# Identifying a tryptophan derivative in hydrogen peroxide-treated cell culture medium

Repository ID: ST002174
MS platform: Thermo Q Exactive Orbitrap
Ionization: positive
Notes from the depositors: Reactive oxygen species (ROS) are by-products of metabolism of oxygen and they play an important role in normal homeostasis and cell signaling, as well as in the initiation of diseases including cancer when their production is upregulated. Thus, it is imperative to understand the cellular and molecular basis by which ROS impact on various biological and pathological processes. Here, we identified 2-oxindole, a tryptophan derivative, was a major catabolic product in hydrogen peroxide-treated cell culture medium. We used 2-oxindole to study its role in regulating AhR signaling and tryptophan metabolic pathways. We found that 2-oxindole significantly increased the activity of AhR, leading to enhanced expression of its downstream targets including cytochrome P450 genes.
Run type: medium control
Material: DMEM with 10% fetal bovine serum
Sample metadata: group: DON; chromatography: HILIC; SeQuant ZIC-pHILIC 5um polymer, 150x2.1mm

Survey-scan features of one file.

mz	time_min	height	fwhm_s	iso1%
170.0808	3.98	4.1e4	30	-
151.1969	4.00	1.9e5	10	-
173.0707	4.00	1.5e5	16	-
168.2409	4.00	8.4e4	8	-
169.1197	4.00	6.9e4	13	-
170.1269	4.02	2.2e5	22	-
265.0686	4.02	1.1e5	26	-
110.0603	4.02	9.8e4	26	-
162.1121	4.02	8.3e4	27	-
153.1028	4.02	7.4e4	18	-
340.3926	4.02	6.5e4	58	-
211.0626	4.02	4.6e4	27	-
184.1691	4.02	4.4e4	23	-
120.0558	4.04	1.4e5	14	-
246.0995	4.04	5.2e4	24	-
166.0319	4.04	5.0e4	18	-
132.0655	4.07	9.7e4	18	-
130.0590	4.07	5.0e4	32	-
168.1629	4.11	3.8e5	10	-
147.0552	4.11	2.7e5	17	-
90.0636	4.11	2.1e5	21	-
133.0970	4.11	1.8e5	10	-
196.1536	4.11	1.2e5	24	-
193.0522	4.11	8.5e4	24	-
89.0453	4.11	5.4e4	13	-
137.0707	4.11	5.1e4	35	-
116.0530	4.13	1.2e5	39	-
144.1020	4.13	5.1e4	18	-
332.3300	4.13	4.4e4	45	-
122.0714	4.15	9.4e4	29	-
169.1198	4.15	7.3e4	12	-
155.0700	4.15	4.9e4	77	-
130.0597	4.15	4.3e4	25	-
133.0971	4.17	2.3e5	15	-
150.9947	4.17	2.2e5	19	-
175.1073	4.17	1.9e5	24	-
81.0453	4.17	1.7e5	17	-
183.9880	4.17	1.5e5	27	-
299.0929	4.17	1.4e5	30	-
180.1014	4.17	1.2e5	22	-
168.0036	4.17	9.7e4	19	-
120.0809	4.17	4.7e4	14	-
225.1324	4.17	4.6e4	38	-
225.9935	4.17	4.4e4	33	-
441.9958	4.17	4.3e4	27	-
113.0712	4.19	1.9e5	39	-
302.9164	4.19	1.5e5	55	-
299.0991	4.19	1.2e5	30	-
191.1173	4.19	4.3e4	20	-
103.9556	4.22	6.6e4	6	-
88.0398	4.22	4.7e4	16	-
300.0915	4.24	4.8e4	30	-
151.0633	4.26	4.0e5	13	-
134.0811	4.26	9.9e4	22	-
105.9537	4.26	4.8e4	19	-
219.8983	4.26	4.6e4	12	-
346.9247	4.29	7.2e4	38	-
147.0129	4.29	5.0e4	12	-
145.0133	4.31	1.2e5	11	-
147.0120	4.31	4.7e4	21	-
171.0647	4.31	4.2e4	53	-
237.9103	4.33	2.1e5	15	-
161.0706	4.33	1.9e5	16	11
103.9555	4.33	8.9e4	13	-
324.8445	4.33	7.5e4	13	-
246.1327	4.33	5.6e4	47	-
145.9790	4.33	5.0e4	20	-
440.9928	4.35	4.1e5	25	-
175.0579	4.35	2.8e5	41	-
442.9906	4.35	2.1e5	24	13
322.8464	4.35	5.7e4	15	-
142.0973	4.35	5.0e4	26	-
152.9480	4.35	4.2e4	13	-
152.0702	4.37	3.4e5	18	-
344.9268	4.37	1.5e5	43	-
146.9475	4.37	5.5e4	12	-
174.0127	4.37	4.2e4	23	-
159.0760	4.37	4.0e4	12	-
114.0552	4.40	1.5e5	19	-
174.0216	4.40	1.4e5	39	-
132.9646	4.40	9.1e4	21	-
145.0144	4.40	8.4e4	5	-
284.9776	4.40	7.4e4	25	-
178.0286	4.40	5.8e4	38	-
328.2218	4.40	4.0e4	28	-
187.0596	4.42	5.9e4	47	-
261.1547	4.42	4.0e4	10	-
180.0650	4.44	1.3e5	42	-
197.0202	4.44	8.8e4	18	-
89.0561	4.44	8.0e4	18	-
380.1903	4.44	6.8e4	108	-
258.1227	4.44	6.3e4	25	-
106.0325	4.44	4.5e4	16	-
72.0450	4.46	2.9e5	18	-
214.0466	4.46	9.3e4	15	-
292.0740	4.46	4.3e4	46	-
279.0900	4.48	3.4e5	23	13
79.0089	4.48	2.4e5	11	-
131.1080	4.48	1.5e5	11	-
142.0861	4.48	1.3e5	32	-
105.0338	4.48	8.1e4	36	-
70.0658	4.48	5.3e4	20	-
88.0910	4.48	4.8e4	21	-
80.0211	4.50	8.7e4	19	-
164.0912	4.50	6.3e4	26	-
79.0416	4.50	6.1e4	6	-
132.0783	4.50	5.5e4	18	-
231.1332	4.50	4.4e4	39	-
265.1285	4.50	4.2e4	43	-
218.0805	4.52	2.0e5	56	-
172.1075	4.52	1.3e5	19	-
89.0870	4.52	5.7e4	14	-
218.1533	4.52	4.6e4	67	-
306.2892	4.55	6.4e4	31	-
127.0739	4.55	5.0e4	36	-
157.0348	4.55	4.7e4	10	-
194.0806	4.57	4.0e5	48	-
208.1537	4.57	1.6e5	28	-
386.9374	4.57	6.3e4	35	-
175.0960	4.57	4.0e4	21	-
160.1076	4.59	6.4e4	19	-
299.1091	4.59	5.8e4	21	-
164.0814	4.61	4.2e5	18	-
79.0090	4.61	2.6e5	12	-
80.0500	4.61	1.5e5	19	-
213.0725	4.61	1.4e5	24	-
202.1178	4.61	1.2e5	24	-
120.0478	4.61	1.1e5	17	-
86.0970	4.61	9.0e4	40	-
227.1746	4.61	7.9e4	25	-
172.1520	4.61	5.3e4	24	-
227.0770	4.61	4.9e4	13	-
91.0296	4.61	4.4e4	18	-
107.0857	4.61	4.1e4	9	-
284.3302	4.63	2.0e5	40	-
122.6778	4.63	9.2e4	11	-
123.4342	4.63	8.5e4	13	-
402.2110	4.63	8.2e4	15	-
122.6808	4.63	7.6e4	15	-
123.4311	4.63	7.0e4	16	-
176.0372	4.63	6.1e4	39	-
173.0802	4.63	5.8e4	22	-
259.1069	4.63	5.3e4	32	-
78.9834	4.63	4.6e4	17	-
96.0449	4.65	3.2e5	26	-
237.1337	4.65	2.4e5	26	15
124.0331	4.65	2.2e5	18	-
208.1171	4.65	2.1e5	23	-
79.0347	4.65	1.8e5	19	-
105.0451	4.65	7.9e4	13	-
131.1178	4.65	7.7e4	23	-
210.1329	4.65	5.1e4	40	-
158.0807	4.65	4.8e4	10	-
904.7893	4.65	4.7e4	20	-
127.0751	4.65	4.3e4	13	-
228.1699	4.65	4.2e4	34	-
461.6267	4.65	4.0e4	16	-
314.1797	4.67	1.5e5	23	-
145.9854	4.67	7.7e4	31	-
226.0028	4.67	6.7e4	18	-
297.1534	4.67	5.1e4	22	-
90.0555	4.67	4.8e4	18	-
400.8861	4.69	4.0e4	40	-
188.0913	4.69	3.9e4	37	-
167.0542	4.71	3.2e5	6	-
190.1431	4.71	1.0e5	20	-
107.0706	4.71	9.9e4	18	-
209.1530	4.71	4.5e4	39	-
97.0231	4.71	4.4e4	7	-
230.1491	4.73	1.3e5	29	-
79.0419	4.73	8.7e4	13	-
172.0963	4.73	7.8e4	40	-
81.0453	4.73	7.2e4	31	-
237.0861	4.73	5.8e4	28	-
247.1069	4.73	4.6e4	35	-
263.1381	4.73	4.3e4	40	-
261.1200	4.73	3.9e4	27	-
168.0896	4.76	4.1e5	19	10
280.2738	4.76	1.9e5	36	18
246.1691	4.76	1.2e5	34	-
124.0964	4.76	6.5e4	17	-
254.2583	4.76	5.3e4	21	-
112.0760	4.76	4.8e4	38	-
300.1908	4.76	4.0e4	51	-
166.0496	4.78	1.4e5	27	-
180.0440	4.78	5.9e4	37	-
189.1308	4.78	4.1e4	32	-
139.0976	4.80	2.7e5	19	-
288.1908	4.80	2.1e5	28	-
144.0654	4.80	1.2e5	34	-
301.2548	4.80	9.0e4	36	-
265.0909	4.80	6.9e4	20	-
97.0225	4.80	5.9e4	13	-
212.1488	4.82	5.2e5	5	-
112.0872	4.82	4.8e5	5	-
167.0527	4.82	4.8e5	10	7
101.0714	4.82	4.4e5	5	-
256.1746	4.82	4.3e5	5	-
84.0562	4.82	3.7e5	5	-
125.0821	4.82	3.6e5	10	-
123.0811	4.82	3.4e5	5	-
140.0817	4.82	3.2e5	5	-
124.0870	4.82	2.5e5	84	-
97.0765	4.82	2.3e5	5	-
110.0716	4.82	2.1e5	5	-
122.0717	4.82	1.8e5	12	-
137.0821	4.82	1.8e5	5	-
128.0818	4.82	1.4e5	9	-
136.0869	4.82	1.4e5	5	-
87.0559	4.82	1.3e5	7	-
118.0865	4.82	1.2e5	36	-
120.0658	4.82	1.2e5	21	-
127.0867	4.82	1.1e5	12	-
162.9841	4.82	8.7e4	13	-
117.0661	4.82	8.2e4	7	-
138.0661	4.82	8.1e4	5	-
300.1584	4.82	7.7e4	8	-
85.0766	4.82	7.6e4	8	-
103.0871	4.82	7.5e4	10	-
419.3141	4.82	6.9e4	45	-
163.0976	4.82	6.7e4	5	-
165.0771	4.82	6.5e4	5	-
167.2095	4.82	6.3e4	22	-
166.0975	4.82	6.2e4	8	-
157.1333	4.82	5.8e4	14	-
115.0869	4.82	5.6e4	9	-
114.0666	4.82	5.5e4	5	-
149.0820	4.82	5.5e4	12	-
111.0921	4.82	5.4e4	16	-
75.0559	4.82	5.3e4	13	-
165.1135	4.82	5.0e4	14	-
203.2223	4.82	4.8e4	8	-
225.1954	4.82	4.6e4	7	-
156.0766	4.82	4.2e4	7	-
164.9813	4.82	4.1e4	11	-
285.3336	4.82	4.1e4	44	-
100.0510	4.82	4.1e4	10	-
124.1120	4.84	5.2e4	40	-
216.1222	4.86	9.1e4	47	-
250.0926	4.86	4.5e4	20	-
315.1111	4.86	4.1e4	28	-
188.1276	4.88	4.9e5	32	-
167.1324	4.88	3.0e5	11	-
203.1384	4.88	1.8e5	48	-
123.0312	4.88	1.6e5	7	-
114.0553	4.88	1.1e5	22	-
142.1225	4.88	1.0e5	53	-
161.0917	4.88	5.7e4	25	-
152.0495	4.91	2.4e5	24	-
138.0549	4.91	1.0e5	20	-
197.1028	4.93	2.2e5	22	-
210.1093	4.93	6.7e4	26	-
108.0560	5.02	7.5e4	22	-
182.0300	5.02	6.7e4	30	-
270.1538	5.04	2.4e5	51	11
253.1275	5.04	1.7e5	61	11
202.2329	5.06	5.7e4	12	-
202.1288	5.06	4.6e4	9	-
102.0918	5.08	8.4e4	44	-
202.2311	5.13	6.4e4	20	-
324.0012	5.13	5.2e4	23	-
73.0767	5.15	2.1e5	5	-
137.0823	5.15	4.9e4	7	-
128.9535	5.19	3.2e5	83	-
139.0501	5.22	3.6e5	28	4
233.1489	5.22	1.2e5	42	11
120.0559	5.22	7.1e4	15	-
170.0921	5.22	6.5e4	31	-
117.0662	5.22	5.2e4	21	-
134.0526	5.24	4.1e4	15	-
216.1336	5.27	1.3e5	26	9
87.0559	5.27	1.2e5	17	-
121.0398	5.29	2.5e5	27	4
156.0629	5.29	2.4e5	17	-
146.0269	5.31	6.9e4	31	-
146.0599	5.31	5.2e4	19	-
207.0759	5.33	4.1e4	18	-
170.0810	5.36	2.4e5	16	5
229.0577	5.36	6.0e4	16	-
204.1225	5.36	4.0e4	49	-
151.0975	5.38	1.3e5	14	-
158.0810	5.38	4.5e4	41	-
100.0761	5.45	2.8e5	27	3
124.0394	5.45	2.8e5	26	-
102.0554	5.45	1.6e5	19	-
111.0444	5.45	9.5e4	19	-
145.0970	5.47	1.7e5	19	-
241.1039	5.47	1.1e5	35	-
139.0865	5.47	6.5e4	23	-
150.0548	5.49	5.4e5	18	4
128.0706	5.49	4.6e5	26	-
183.1013	5.49	2.5e5	35	7
187.1437	5.49	4.2e4	44	-
206.0808	5.54	1.5e5	19	-
138.0185	5.54	4.7e4	19	-
239.1382	5.56	1.5e5	215	-
226.1279	5.56	1.4e5	36	-
212.1505	5.56	5.8e4	23	-
251.9880	5.56	4.0e4	22	-
269.1597	5.58	9.8e4	34	13
189.1230	5.60	2.4e5	37	-
123.0405	5.60	2.3e5	70	-
211.9961	5.60	2.0e5	23	-
335.1050	5.60	6.9e4	33	18
212.0387	5.60	6.3e4	28	-
156.1017	5.63	2.6e5	30	-
232.1538	5.65	3.1e5	26	-
174.1122	5.65	2.0e5	31	-
162.0547	5.65	4.7e4	20	-
75.0559	5.67	9.7e4	15	-
127.0504	5.69	6.4e4	15	-
219.1333	5.72	1.1e5	58	-
268.2372	5.74	1.1e5	35	-
128.1071	5.74	7.4e4	35	-
294.2532	5.76	4.8e5	39	14
268.1813	5.76	2.4e5	18	-
117.0661	5.76	2.2e5	18	-
134.0545	5.76	1.4e5	15	-
137.0821	5.76	6.1e4	8	-
139.0753	5.76	5.7e4	35	-
120.0657	5.76	5.6e4	23	-
215.1749	5.79	2.6e5	23	12
100.0397	5.79	2.4e5	16	-
212.1509	5.79	7.6e4	24	-
89.0715	5.79	5.4e4	22	-
72.0450	5.79	4.7e4	22	-
140.0453	5.81	7.9e4	15	-
138.0631	5.81	6.3e4	7	-
210.0755	5.81	5.3e4	22	-
135.0877	5.81	4.3e4	29	-
479.1907	5.83	2.8e5	22	15
175.0533	5.83	1.8e5	7	-
183.0873	5.83	7.2e4	32	-
371.0802	5.83	6.1e4	21	-
224.0118	5.83	6.0e4	27	-
270.1097	5.83	6.0e4	24	-
140.0705	5.83	4.3e4	69	-
194.1534	5.86	5.8e4	42	-
88.0069	5.86	5.4e4	7	-
268.3412	5.86	4.6e4	25	-
267.8634	5.86	4.4e4	21	-
372.0767	5.90	2.3e5	22	8
220.1759	5.90	1.8e5	5	-
305.2194	5.90	1.5e5	15	14
71.4285	5.90	7.6e4	23	-
253.2460	5.90	6.8e4	35	-
137.0370	5.90	6.1e4	24	-
191.0479	5.90	6.0e4	28	-
294.0995	5.90	5.3e4	20	-
140.0297	5.92	3.0e5	18	-
239.9802	5.92	2.5e5	22	-
305.0279	5.92	1.6e5	23	14
203.1101	5.92	4.1e4	32	-
133.9992	5.95	2.4e5	16	-
226.2270	5.95	2.4e5	30	19
220.0588	5.95	2.0e5	14	-
90.0178	5.95	1.9e5	24	-
138.0047	5.95	9.9e4	16	-
262.2272	5.95	7.5e4	30	-
88.0070	5.95	7.1e4	21	-
136.0311	5.95	6.4e4	26	-
177.9905	5.95	5.1e4	23	-
139.0333	5.95	4.6e4	21	-
220.1777	5.97	1.8e5	11	-
305.2222	5.97	1.3e5	14	-
114.0552	5.97	1.1e5	30	-
384.9301	5.97	9.7e4	22	-
286.1752	5.97	9.0e4	34	18
166.0624	5.97	5.5e4	23	-
135.1167	5.97	5.0e4	38	-
134.0553	5.99	2.3e5	12	-
192.9850	5.99	2.0e5	20	-
179.0602	5.99	1.1e5	26	-
138.0636	5.99	9.5e4	12	-
290.1159	5.99	8.3e4	32	-
194.9832	5.99	8.2e4	21	-
239.1745	5.99	7.2e4	46	-
88.0380	5.99	6.8e4	18	-
386.9281	5.99	4.4e4	22	-
133.9421	6.01	5.0e4	23	-
134.1110	6.01	4.2e4	26	-
160.1329	6.01	4.0e4	19	-
222.1241	6.01	3.9e4	22	-
180.1015	6.03	4.9e4	30	-
252.2426	6.05	4.3e5	39	-
268.1816	6.05	1.8e5	9	-
137.0307	6.05	1.8e5	24	-
268.0216	6.05	1.5e5	9	-
305.0249	6.05	1.5e5	19	16
135.0263	6.05	1.3e5	24	-
100.0220	6.05	1.1e5	26	-
212.1494	6.05	8.9e4	25	-
402.1252	6.05	7.0e4	24	-
135.0240	6.05	5.3e4	22	-
90.0377	6.05	5.2e4	12	-
327.1053	6.05	4.6e4	32	-
173.0917	6.05	4.0e4	31	-
175.0532	6.07	2.7e5	19	-
220.0571	6.07	2.1e5	20	-
261.1567	6.07	8.7e4	38	-
